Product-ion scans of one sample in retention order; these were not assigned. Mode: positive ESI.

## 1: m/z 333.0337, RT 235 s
m/z,abundance
108.036,17
141.040,13
156.062,26
206.068,24
234.128,15
260.017,13
318.118,14
322.021,13
331.181,15
333.031,100

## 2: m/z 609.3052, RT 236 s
m/z,abundance
183.133,39
238.097,7
266.089,55
267.092,8
351.170,100
352.172,21
379.163,30
380.165,7
450.229,8
478.221,8

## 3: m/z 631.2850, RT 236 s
m/z,abundance
129.090,4
306.080,3
311.052,3
373.152,4
419.153,15
420.154,3
472.209,8
518.211,34
519.215,11
631.284,100

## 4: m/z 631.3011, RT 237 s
m/z,abundance
110.064,9
120.073,10
129.094,25
136.065,7
306.084,7
419.163,20
472.221,12
518.225,49
519.225,14
631.302,100

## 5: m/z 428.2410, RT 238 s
m/z,abundance
169.129,43
171.108,51
197.123,71
199.103,79
263.132,58
280.157,25
296.189,40
298.168,100
369.239,22
397.233,62

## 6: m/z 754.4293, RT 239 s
m/z,abundance
169.129,11
197.124,26
263.132,25
296.189,36
297.191,6
360.183,100
361.185,21
367.261,6
395.254,12
754.429,11

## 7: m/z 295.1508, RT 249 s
m/z,abundance
103.056,23
113.036,14
120.082,100
121.085,15
130.067,34
131.072,13
144.083,14
154.067,27
171.096,13
222.132,25

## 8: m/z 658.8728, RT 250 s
m/z,abundance
120.083,34
129.103,30
183.152,59
211.147,22
238.142,16
263.143,100
360.197,88
361.200,28
382.179,19
658.867,22

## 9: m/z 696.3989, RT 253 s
m/z,abundance
129.101,13
166.087,9
167.115,11
263.139,83
264.142,20
308.196,12
360.191,100
361.194,32
409.247,9
638.348,12

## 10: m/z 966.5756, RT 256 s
m/z,abundance
263.152,12
360.210,100
361.213,19
409.228,11
480.304,4
508.301,17
509.303,5
607.373,9

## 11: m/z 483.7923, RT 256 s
m/z,abundance
140.078,25
169.142,83
197.138,100
263.152,84
296.211,71
310.155,29
360.209,45
381.231,23
395.283,29
409.228,25

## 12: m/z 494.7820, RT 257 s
m/z,abundance
120.086,45
129.108,37
169.142,100
197.138,45
263.152,44
285.134,37
310.155,53
381.229,43
382.190,84
481.265,65

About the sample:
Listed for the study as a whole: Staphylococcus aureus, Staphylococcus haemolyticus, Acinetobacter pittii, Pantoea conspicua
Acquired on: maXis
Preparation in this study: 50% MeOH extraction of bacterial isolates; C18 reversed-phase UHPLC, Bruker maXis Impact QTOF, positive mode LC-MS/MS, 5 uL injection.
This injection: extract: 50% methanol; method: C18 reversed phase, positive mode, maXis Impact; material: bacterial isolate extract
Data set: Metabolome vs Metagenome Project
